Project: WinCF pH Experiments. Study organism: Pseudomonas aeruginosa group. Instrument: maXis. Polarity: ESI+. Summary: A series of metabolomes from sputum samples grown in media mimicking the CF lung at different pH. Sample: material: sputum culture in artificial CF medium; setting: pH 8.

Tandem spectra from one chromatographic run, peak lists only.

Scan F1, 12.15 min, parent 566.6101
#, m/z (Th), abundance
1, 126.0988, 89
2, 165.1248, 92
3, 226.2484, 92
4, 254.2862, 238
5, 256.2639, 128
6, 264.2686, 685
7, 265.2695, 363
8, 266.2737, 114
9, 268.3019, 186
10, 282.2772, 98
11, 282.3149, 999
12, 283.3179, 220
13, 284.3014, 141
14, 480.5430, 92
15, 507.2538, 90
16, 508.5440, 120
17, 510.5623, 193
18, 511.5712, 106
19, 520.5779, 308
20, 521.5850, 217
21, 548.5743, 105
22, 564.6452, 237

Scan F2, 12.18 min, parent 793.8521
#, m/z (Th), abundance
1, 128.0932, 105
2, 133.0606, 119
3, 164.0080, 141
4, 217.9204, 90
5, 221.1128, 114
6, 289.2083, 92
7, 314.1722, 114
8, 409.2770, 93
9, 461.9248, 119
10, 466.5417, 123
11, 480.5128, 103
12, 482.8730, 100
13, 506.5067, 92
14, 508.5498, 999
15, 509.5499, 407
16, 510.5574, 149
17, 522.5966, 237
18, 524.6003, 158
19, 538.5922, 117
20, 675.6337, 101
21, 691.0453, 105
22, 791.5451, 117

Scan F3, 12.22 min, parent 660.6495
#, m/z (Th), abundance
1, 143.1030, 113
2, 150.8548, 130
3, 151.0881, 111
4, 151.1723, 113
5, 152.0804, 123
6, 153.0699, 105
7, 153.0920, 117
8, 231.0262, 142
9, 251.0380, 113
10, 261.1372, 107
11, 262.2609, 123
12, 284.3058, 119
13, 292.2930, 111
14, 335.2859, 109
15, 510.5910, 115
16, 530.5363, 107
17, 535.2259, 107
18, 574.6092, 127
19, 594.5052, 121
20, 621.5995, 107
21, 658.5692, 109
22, 660.6448, 999

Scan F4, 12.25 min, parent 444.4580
#, m/z (Th), abundance
1, 99.0890, 124
2, 104.9957, 99
3, 118.0856, 107
4, 135.1163, 96
5, 148.0893, 82
6, 157.0874, 81
7, 166.1045, 86
8, 203.1557, 112
9, 241.0762, 92
10, 255.2794, 92
11, 255.3048, 97
12, 285.3310, 79
13, 295.8519, 97
14, 297.3410, 111
15, 371.3030, 114
16, 383.0306, 103
17, 399.3337, 84
18, 402.3463, 97
19, 431.2194, 109
20, 441.3124, 114
21, 442.4615, 82
22, 444.4600, 999

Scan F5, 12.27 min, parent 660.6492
#, m/z (Th), abundance
1, 115.0830, 152
2, 124.0893, 145
3, 143.1720, 147
4, 148.0869, 158
5, 151.1187, 176
6, 154.0948, 321
7, 177.1184, 139
8, 179.1559, 147
9, 264.2633, 387
10, 291.2284, 158
11, 293.2489, 184
12, 363.2576, 160
13, 437.4958, 158
14, 466.5298, 129
15, 508.2405, 171
16, 521.4509, 131
17, 522.5909, 152
18, 591.4933, 294
19, 592.5084, 266
20, 658.6288, 352
21, 658.6653, 171
22, 660.6483, 999

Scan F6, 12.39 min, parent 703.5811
#, m/z (Th), abundance
1, 149.8334, 64
2, 168.1115, 62
3, 183.8473, 61
4, 184.0734, 999
5, 184.1196, 81
6, 185.0778, 83
7, 186.1752, 62
8, 192.1210, 67
9, 197.0778, 77
10, 197.1575, 75
11, 205.1065, 64
12, 263.2484, 66
13, 294.1648, 57
14, 480.5501, 82
15, 495.5748, 63
16, 523.6038, 109
17, 618.4954, 68
18, 643.5213, 65
19, 644.5287, 66
20, 700.8358, 59
21, 701.6315, 71
22, 701.7359, 69

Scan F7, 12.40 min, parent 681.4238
#, m/z (Th), abundance
1, 143.0100, 89
2, 147.1212, 110
3, 147.1447, 84
4, 184.1142, 76
5, 258.1229, 73
6, 266.1913, 78
7, 325.0798, 124
8, 345.2365, 73
9, 357.2054, 82
10, 380.4434, 85
11, 381.1387, 496
12, 382.1478, 133
13, 383.1700, 76
14, 413.2679, 78
15, 413.9106, 93
16, 437.1989, 75
17, 482.5359, 94
18, 508.5430, 82
19, 552.3242, 89
20, 617.5034, 152
21, 677.6864, 75
22, 681.4249, 999

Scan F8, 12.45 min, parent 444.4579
#, m/z (Th), abundance
1, 107.0771, 44
2, 133.1064, 41
3, 150.0694, 49
4, 155.1201, 51
5, 176.9275, 49
6, 184.9809, 31
7, 186.8945, 42
8, 189.0447, 27
9, 231.2191, 35
10, 242.0892, 46
11, 329.7575, 35
12, 353.2527, 27
13, 358.1939, 24
14, 362.3063, 28
15, 371.9344, 57
16, 399.2810, 35
17, 401.2257, 35
18, 401.3332, 25
19, 427.3100, 34
20, 441.3280, 27
21, 442.3308, 32
22, 444.4571, 999

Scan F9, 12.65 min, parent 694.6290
#, m/z (Th), abundance
1, 87.9819, 96
2, 125.0915, 95
3, 156.1811, 103
4, 164.0100, 95
5, 164.0838, 89
6, 225.1532, 92
7, 263.2506, 85
8, 311.2959, 98
9, 312.2996, 103
10, 401.2644, 96
11, 454.4955, 193
12, 461.4763, 92
13, 474.2961, 87
14, 496.5381, 115
15, 496.5735, 82
16, 538.6012, 84
17, 576.6334, 92
18, 690.5936, 84
19, 691.7792, 245
20, 692.0206, 93
21, 692.7902, 142
22, 694.6299, 999

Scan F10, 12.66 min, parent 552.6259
#, m/z (Th), abundance
1, 194.1496, 77
2, 208.9774, 75
3, 226.2611, 218
4, 254.2923, 637
5, 255.2981, 122
6, 256.2704, 115
7, 266.2973, 86
8, 268.3099, 115
9, 271.2903, 93
10, 282.3262, 999
11, 283.3301, 312
12, 310.3574, 80
13, 464.5360, 327
14, 465.5386, 162
15, 482.5422, 116
16, 492.5679, 187
17, 494.5772, 87
18, 508.5667, 183
19, 509.5776, 89
20, 520.6027, 77
21, 550.6490, 367
22, 552.6251, 191

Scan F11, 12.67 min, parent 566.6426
#, m/z (Th), abundance
1, 152.1515, 98
2, 237.2292, 94
3, 254.2913, 399
4, 255.2956, 107
5, 264.3225, 90
6, 266.3008, 122
7, 268.3098, 151
8, 279.8033, 91
9, 282.3253, 999
10, 283.3281, 258
11, 284.3042, 165
12, 286.3213, 115
13, 311.3072, 127
14, 478.5479, 107
15, 510.5772, 344
16, 511.5794, 115
17, 520.6045, 175
18, 521.6050, 128
19, 548.6381, 104
20, 550.5917, 94
21, 564.6304, 166
22, 566.6457, 373

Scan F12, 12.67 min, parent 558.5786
#, m/z (Th), abundance
1, 107.0869, 127
2, 139.1171, 187
3, 144.0889, 150
4, 166.1742, 127
5, 221.0138, 152
6, 227.2663, 150
7, 254.2531, 157
8, 258.2913, 215
9, 259.2890, 145
10, 261.1617, 155
11, 269.3131, 187
12, 274.1627, 167
13, 280.3089, 140
14, 298.0192, 125
15, 306.2841, 130
16, 401.4226, 155
17, 439.1076, 127
18, 445.2563, 170
19, 467.5325, 125
20, 515.8674, 130
21, 556.6006, 182
22, 558.5795, 999

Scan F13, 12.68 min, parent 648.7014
#, m/z (Th), abundance
1, 107.0989, 41
2, 111.1027, 82
3, 155.1963, 53
4, 211.2260, 35
5, 212.2327, 34
6, 233.8815, 34
7, 235.2242, 37
8, 252.2962, 139
9, 253.2995, 75
10, 262.2853, 35
11, 264.2968, 999
12, 265.3044, 145
13, 266.3049, 129
14, 280.2897, 39
15, 282.3091, 202
16, 282.3428, 107
17, 283.3129, 49
18, 284.3210, 40
19, 532.5543, 34
20, 562.6487, 36
21, 630.6809, 54
22, 646.7037, 99

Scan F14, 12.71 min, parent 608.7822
#, m/z (Th), abundance
1, 121.0086, 285
2, 125.0923, 285
3, 136.1338, 326
4, 238.2944, 269
5, 253.1319, 326
6, 278.1645, 295
7, 280.7100, 295
8, 284.9324, 285
9, 305.3665, 336
10, 324.3814, 347
11, 325.2270, 305
12, 327.1873, 274
13, 404.4950, 285
14, 520.6765, 973
15, 521.6859, 347
16, 538.6926, 559
17, 564.7538, 300
18, 588.6793, 295
19, 590.7312, 668
20, 605.7131, 326
21, 606.8079, 440
22, 608.7905, 999

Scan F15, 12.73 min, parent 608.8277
#, m/z (Th), abundance
1, 133.8594, 357
2, 188.0503, 198
3, 244.9965, 230
4, 264.3037, 313
5, 265.2936, 206
6, 339.2744, 254
7, 360.1207, 317
8, 363.3535, 218
9, 482.6557, 337
10, 492.6878, 503
11, 493.4245, 262
12, 507.7197, 222
13, 520.7175, 999
14, 521.7211, 396
15, 538.7298, 531
16, 566.7856, 210
17, 590.7697, 309
18, 593.6727, 202
19, 599.3390, 206
20, 601.5847, 210
21, 605.5615, 210
22, 608.8290, 571

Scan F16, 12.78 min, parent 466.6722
#, m/z (Th), abundance
1, 124.1208, 49
2, 127.1491, 45
3, 148.0379, 41
4, 163.0414, 42
5, 168.1862, 50
6, 189.1109, 48
7, 193.1815, 49
8, 201.1792, 42
9, 203.1267, 41
10, 228.1980, 48
11, 232.1583, 42
12, 237.1863, 46
13, 244.0477, 41
14, 257.2694, 57
15, 323.2329, 50
16, 392.1678, 43
17, 419.5063, 48
18, 437.2565, 50
19, 459.0132, 42
20, 460.7314, 44
21, 464.8542, 41
22, 466.6714, 999

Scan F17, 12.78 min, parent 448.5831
#, m/z (Th), abundance
1, 103.0713, 542
2, 107.1186, 782
3, 121.0241, 517
4, 124.1208, 686
5, 125.1217, 698
6, 147.0984, 770
7, 167.2002, 999
8, 215.1431, 433
9, 218.1366, 818
10, 224.2688, 638
11, 245.2293, 421
12, 280.3379, 433
13, 348.3733, 505
14, 355.7067, 758
15, 357.3734, 517
16, 359.3606, 457
17, 387.3676, 794
18, 402.4429, 614
19, 423.3549, 626
20, 446.3997, 325
21, 446.4930, 722

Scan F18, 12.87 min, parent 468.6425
#, m/z (Th), abundance
1, 93.0559, 59
2, 105.8895, 57
3, 123.1169, 74
4, 123.1500, 58
5, 145.1392, 79
6, 159.0067, 57
7, 164.1593, 55
8, 188.1731, 57
9, 218.0145, 53
10, 271.1189, 53
11, 287.2511, 48
12, 319.2390, 69
13, 327.2776, 51
14, 342.9696, 46
15, 343.3212, 96
16, 423.3992, 65
17, 451.6773, 75
18, 466.6627, 999
19, 466.7495, 72

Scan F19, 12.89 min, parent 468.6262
#, m/z (Th), abundance
1, 119.1111, 830
2, 124.1270, 661
3, 152.9113, 999
4, 171.1570, 605
5, 196.2523, 704
6, 242.3008, 605
7, 283.2652, 619
8, 287.2339, 760
9, 293.2285, 872
10, 335.2656, 633
11, 341.3060, 591
12, 343.3090, 774
13, 343.7896, 591
14, 383.4115, 605
15, 411.7373, 788
16, 413.3807, 915
17, 415.8703, 619
18, 449.1800, 760
19, 464.8661, 788

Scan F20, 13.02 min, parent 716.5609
#, m/z (Th), abundance
1, 123.1274, 131
2, 159.1087, 123
3, 165.1410, 137
4, 181.1043, 114
5, 184.0801, 167
6, 239.2555, 146
7, 287.0322, 106
8, 320.2460, 108
9, 341.1446, 156
10, 362.7794, 110
11, 389.4488, 152
12, 467.8676, 110
13, 549.4180, 108
14, 575.5378, 999
15, 575.5945, 129
16, 576.5331, 562
17, 577.5500, 908
18, 578.5558, 239
19, 579.5529, 112
20, 713.4524, 106
21, 713.6415, 125
22, 714.6551, 122

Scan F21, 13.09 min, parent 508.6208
#, m/z (Th), abundance
1, 122.0737, 35
2, 163.0135, 45
3, 189.0233, 37
4, 198.8752, 43
5, 200.8761, 40
6, 242.8657, 44
7, 254.3048, 100
8, 268.3207, 35
9, 270.3409, 49
10, 279.1798, 39
11, 282.3474, 47
12, 304.1954, 34
13, 305.0451, 40
14, 330.9890, 54
15, 372.1462, 38
16, 377.2330, 34
17, 425.4783, 44
18, 451.3056, 38
19, 481.9308, 34
20, 504.7339, 48
21, 506.6001, 74
22, 508.6211, 999

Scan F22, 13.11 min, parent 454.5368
#, m/z (Th), abundance
1, 107.0715, 136
2, 121.0031, 123
3, 124.9533, 159
4, 127.8924, 103
5, 193.0251, 97
6, 194.0234, 149
7, 200.9933, 103
8, 201.8284, 95
9, 224.0404, 138
10, 226.2730, 220
11, 230.2677, 403
12, 240.2861, 114
13, 254.3084, 299
14, 255.3206, 269
15, 261.0267, 97
16, 282.3364, 97
17, 352.1844, 149
18, 355.2088, 103
19, 382.3926, 99
20, 387.2240, 114
21, 436.5265, 245
22, 454.5365, 999

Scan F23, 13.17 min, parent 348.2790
#, m/z (Th), abundance
1, 104.8719, 82
2, 108.0634, 82
3, 117.0181, 73
4, 124.1059, 88
5, 134.0541, 89
6, 148.1134, 420
7, 154.0457, 94
8, 164.9631, 73
9, 165.1433, 75
10, 166.1295, 152
11, 170.0210, 80
12, 187.1974, 86
13, 189.1479, 80
14, 190.0999, 95
15, 206.1747, 196
16, 207.1642, 82
17, 207.1893, 117
18, 214.1580, 80
19, 230.1825, 999
20, 231.1858, 145
21, 268.2021, 113
22, 307.2309, 75

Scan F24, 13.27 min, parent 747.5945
#, m/z (Th), abundance
1, 66.9951, 42
2, 97.1021, 48
3, 101.1290, 49
4, 108.9671, 46
5, 124.9982, 67
6, 157.1589, 46
7, 180.8725, 43
8, 183.9329, 43
9, 184.0735, 999
10, 185.0816, 99
11, 202.0399, 49
12, 264.2708, 60
13, 290.0919, 52
14, 308.2931, 44
15, 339.2959, 56
16, 409.4768, 47
17, 577.5278, 46
18, 603.5342, 266
19, 604.5449, 86
20, 605.5518, 188
21, 606.5635, 106
22, 685.4737, 74

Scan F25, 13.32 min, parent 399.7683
#, m/z (Th), abundance
1, 163.0163, 120
2, 180.9553, 104
3, 184.0725, 412
4, 256.0051, 167
5, 264.2676, 148
6, 265.2677, 188
7, 313.2066, 165
8, 319.1932, 205
9, 321.2086, 187
10, 331.2153, 248
11, 335.1966, 124
12, 337.2038, 780
13, 338.2102, 162
14, 339.2194, 999
15, 340.2241, 104
16, 355.2160, 202
17, 357.2293, 256
18, 358.2336, 131
19, 362.2564, 148
20, 371.2642, 210
21, 380.2684, 117
22, 389.2547, 96

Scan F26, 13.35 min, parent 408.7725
#, m/z (Th), abundance
1, 104.1089, 214
2, 184.0738, 999
3, 217.8667, 210
4, 250.9409, 276
5, 264.2700, 324
6, 319.2024, 254
7, 331.2191, 308
8, 333.1548, 364
9, 334.1483, 468
10, 335.1692, 465
11, 336.1729, 267
12, 337.1613, 217
13, 342.8681, 214
14, 343.1910, 421
15, 350.7491, 220
16, 355.1926, 283
17, 362.2560, 273
18, 367.8370, 236
19, 370.2407, 220
20, 371.2640, 741
21, 377.7675, 239
22, 404.0803, 229
